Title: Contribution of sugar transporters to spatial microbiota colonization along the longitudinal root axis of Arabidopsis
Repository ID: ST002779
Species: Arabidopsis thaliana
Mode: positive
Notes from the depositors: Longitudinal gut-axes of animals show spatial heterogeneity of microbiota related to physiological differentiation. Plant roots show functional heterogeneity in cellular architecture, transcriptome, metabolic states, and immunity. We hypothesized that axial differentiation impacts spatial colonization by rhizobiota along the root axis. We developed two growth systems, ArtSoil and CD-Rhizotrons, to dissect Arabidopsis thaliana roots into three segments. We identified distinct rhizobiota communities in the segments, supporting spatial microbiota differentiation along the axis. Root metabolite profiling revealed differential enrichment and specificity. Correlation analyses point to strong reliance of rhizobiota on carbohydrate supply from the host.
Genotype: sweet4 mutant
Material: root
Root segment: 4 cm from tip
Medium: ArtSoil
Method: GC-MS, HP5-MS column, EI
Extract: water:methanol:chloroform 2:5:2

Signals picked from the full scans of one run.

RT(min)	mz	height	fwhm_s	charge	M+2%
7.04	125.0	5.3e3	2	-	-
7.04	169.0	3.6e3	1	-	-
7.04	95.0	1.9e3	2	-	-
7.04	225.0	2.4e3	1	-	-
7.04	221.0	1.9e3	1	1	21
7.08	150.0	6.3e3	2	-	-
7.08	121.9	2.2e3	1	1	-
7.08	151.0	2.0e3	2	-	-
7.12	66.9	4.2e3	1	-	-
7.13	151.0	6.8e3	1	-	-
7.13	114.0	6.7e3	2	-	-
7.13	137.0	2.1e3	2	-	-
7.13	128.0	2.0e3	2	-	-
7.13	71.1	1.7e4	2	-	-
7.13	158.0	1.2e4	2	-	-
7.13	188.0	1.2e4	2	-	-
7.13	176.0	1.1e4	1	-	-
7.13	85.1	1.0e4	2	-	-
7.13	99.0	8.7e3	2	-	-
7.13	113.0	7.5e3	2	-	-
7.13	189.1	6.2e3	2	-	-
7.13	129.0	4.2e3	2	-	-
7.13	173.0	2.2e3	2	-	-
7.13	143.1	5.7e3	2	-	-
7.14	177.0	5.1e3	2	-	-
7.15	154.0	2.1e3	2	-	-
7.15	322.9	1.9e3	1	-	-
7.16	81.0	5.6e3	2	-	-
7.16	111.0	4.7e3	1	-	-
7.16	339.0	2.6e3	2	1	26
7.16	250.9	2.4e3	2	1	-
7.16	248.9	2.1e3	1	-	-
7.17	84.1	3.7e3	2	-	-
7.17	142.0	1.3e4	3	-	-
7.17	113.1	6.9e3	2	-	-
7.17	98.0	3.3e3	2	-	-
7.17	112.1	3.1e3	2	-	-
7.20	160.0	2.6e3	2	1	-
7.21	101.0	7.4e3	2	-	-
7.21	129.0	5.4e3	1	-	-
7.21	173.0	3.6e3	1	-	-
7.21	116.0	4.1e3	2	-	-
7.22	111.0	2.3e3	2	-	-
7.27	146.1	7.7e3	1	-	-
7.27	188.1	7.4e3	2	1	10
7.27	170.1	5.3e3	2	-	-
7.27	171.0	3.2e3	1	1	-
7.27	129.0	2.8e3	2	-	-
7.28	142.0	1.8e3	2	-	-
7.28	165.0	2.8e3	2	-	-
7.29	267.0	5.2e3	1	1	20
7.29	356.0	2.4e3	2	-	-
7.29	355.1	5.9e3	1	-	-
7.29	152.0	4.4e3	2	-	-
7.29	167.0	1.7e3	2	1	-
7.29	357.0	1.7e3	1	1	-
7.32	85.1	1.1e4	2	-	-
7.32	99.1	3.5e3	2	-	-
7.33	71.1	1.4e4	2	-	-
7.33	191.0	2.3e3	2	1	-
7.37	201.1	2.5e3	1	-	-
7.39	187.1	1.3e4	1	1	5
7.39	117.0	8.4e3	2	-	-
7.39	129.0	2.8e3	3	-	-
7.41	128.1	1.3e4	2	-	-
7.42	355.1	3.1e3	2	1	26
7.42	267.0	2.8e3	2	1	22
7.43	158.9	1.7e3	2	-	-
7.44	179.0	2.4e3	3	-	-
7.44	216.1	9.8e3	2	1	11
7.44	188.1	8.8e3	2	1	11
7.44	114.0	4.8e3	2	-	-
7.44	231.1	2.2e3	1	1	-
7.45	102.0	2.0e3	2	-	-
7.45	146.1	4.2e3	1	-	-
7.46	106.0	4.3e3	2	-	-
7.47	165.0	7.2e3	1	1	-
7.47	178.0	1.8e3	1	-	-
7.47	195.0	3.1e3	1	1	-
7.51	89.0	3.6e3	2	-	-
7.51	172.0	3.4e3	2	-	-
7.52	189.0	3.3e3	2	-	-
7.52	103.0	6.5e3	3	-	-
7.52	170.1	5.8e3	2	-	-
7.52	192.9	2.6e3	2	1	-
7.52	142.1	2.3e3	2	-	-
7.52	171.1	1.8e3	2	-	-
7.52	265.0	1.7e4	2	1	26
7.52	207.0	1.7e4	2	1	13
7.52	74.1	1.0e4	2	-	-
7.52	146.1	9.9e3	1	-	-
7.52	249.0	9.5e3	2	1	-
7.52	188.1	5.4e3	2	-	-
7.52	191.0	4.7e3	2	-	-
7.52	251.0	4.1e3	1	1	30
7.52	205.0	2.5e3	2	-	-
7.52	285.0	2.3e3	1	1	-
7.52	187.1	7.1e3	1	-	-
7.52	353.0	2.0e3	1	1	-
7.54	355.0	1.7e3	2	1	29
7.55	97.1	4.5e3	2	-	-
7.55	109.0	2.7e3	2	-	-
7.55	66.9	2.3e3	10	-	-
7.55	82.0	2.2e3	2	-	-
7.56	68.1	3.3e3	2	-	-
7.56	135.0	7.5e3	2	-	-
7.56	119.0	3.3e3	2	-	-
7.56	137.0	2.4e3	2	1	16
7.56	180.9	2.2e3	1	-	-
7.56	167.0	1.9e3	1	-	-
7.56	124.1	1.7e3	2	-	-
7.56	133.0	1.6e4	2	-	-
7.56	211.0	1.3e4	1	1	11
7.56	256.0	1.2e4	1	1	12
7.56	195.0	7.4e3	1	1	18
7.56	89.0	4.1e3	2	-	-
7.59	166.0	2.0e3	2	-	-
7.60	151.0	2.9e3	1	-	-
7.64	187.0	1.8e3	1	-	-
7.68	103.0	1.1e4	2	-	-
7.68	218.1	8.6e3	1	1	11
7.68	86.0	8.4e3	2	-	-
7.68	146.1	7.6e3	2	-	-
7.68	191.1	7.2e3	1	1	12
7.68	119.0	6.5e3	2	-	-
7.68	117.0	5.8e3	2	-	-
7.68	104.0	5.6e3	2	-	-
7.68	100.0	5.5e3	2	-	-
7.68	80.5	5.2e3	1	-	-
7.68	101.0	5.0e3	2	-	-
7.68	116.0	3.8e3	2	-	-
7.68	105.0	2.8e3	3	-	-
7.68	88.0	2.6e3	2	-	-
7.68	162.0	2.3e3	2	-	-
7.68	204.0	2.1e3	1	1	-
7.68	171.0	3.2e3	1	-	-
7.69	253.0	1.2e4	2	1	9
7.69	225.0	4.4e3	1	1	-
7.69	227.0	3.6e3	1	1	7
7.69	237.0	3.5e3	1	1	-
7.72	188.0	4.7e3	2	1	-
7.72	216.1	4.8e3	1	1	-
7.72	172.0	2.2e3	1	-	-
7.73	114.0	2.3e3	1	-	-
7.73	141.1	1.0e4	1	1	-
7.73	97.1	7.2e3	2	-	-
7.73	67.0	3.9e3	2	-	-
7.73	128.1	3.6e3	2	-	-
7.73	96.0	2.3e3	2	-	-
7.74	126.1	1.4e4	2	-	-
7.74	83.1	1.2e4	1	-	-
7.74	140.1	5.2e3	2	-	-
7.74	82.1	3.9e3	1	-	-
7.74	68.0	2.7e3	2	-	-
7.74	111.1	2.4e3	2	-	-
7.77	89.0	2.8e3	2	-	-
7.79	201.1	2.4e3	1	1	-
7.81	112.1	1.0e4	2	-	-
7.81	181.0	7.0e3	2	1	-
7.81	82.0	2.0e3	2	-	-
7.83	139.0	5.1e3	2	-	-
7.83	140.0	2.0e3	5	-	-
7.84	233.0	1.9e3	1	1	-
7.86	85.1	1.3e4	2	-	-
7.86	84.1	4.2e3	2	-	-
7.86	89.0	1.8e3	2	-	-
7.89	98.1	6.7e3	1	-	-
7.89	112.1	5.6e3	2	-	-
7.89	99.1	5.2e3	2	-	-
7.89	113.1	5.7e3	2	-	-
7.90	102.0	1.9e3	2	-	-
7.91	95.0	2.8e3	4	-	-
7.92	116.0	4.8e3	2	-	-
7.92	109.0	2.0e3	2	-	-
7.92	232.0	1.8e3	2	-	-
7.92	285.1	1.1e4	1	1	-
7.92	118.0	6.1e3	2	-	-
7.92	91.0	5.8e3	2	-	-
7.92	108.0	4.0e3	2	-	-
7.92	63.0	3.6e3	2	-	-
7.92	200.0	1.9e3	1	-	-
7.93	143.0	3.6e3	2	-	-
7.93	88.0	3.1e3	2	-	-
7.93	197.9	2.3e3	1	-	-
7.93	195.0	2.3e3	1	1	-
7.93	83.0	4.3e3	2	-	-
7.93	60.9	2.2e3	2	-	-
7.93	117.0	1.2e4	2	-	-
7.93	132.0	6.5e3	2	-	-
7.93	145.0	2.0e3	2	-	-
7.94	215.1	8.8e3	2	1	10
7.96	369.1	8.1e3	1	-	-
7.96	370.1	3.6e3	2	-	-
7.96	207.0	3.3e3	2	1	-
7.96	265.0	2.5e3	2	-	-
7.96	371.1	1.9e3	2	1	-
7.98	156.0	6.9e3	2	-	-
7.98	141.1	5.3e3	2	-	-
7.99	85.1	1.5e4	2	-	-
7.99	70.1	9.4e3	2	-	-
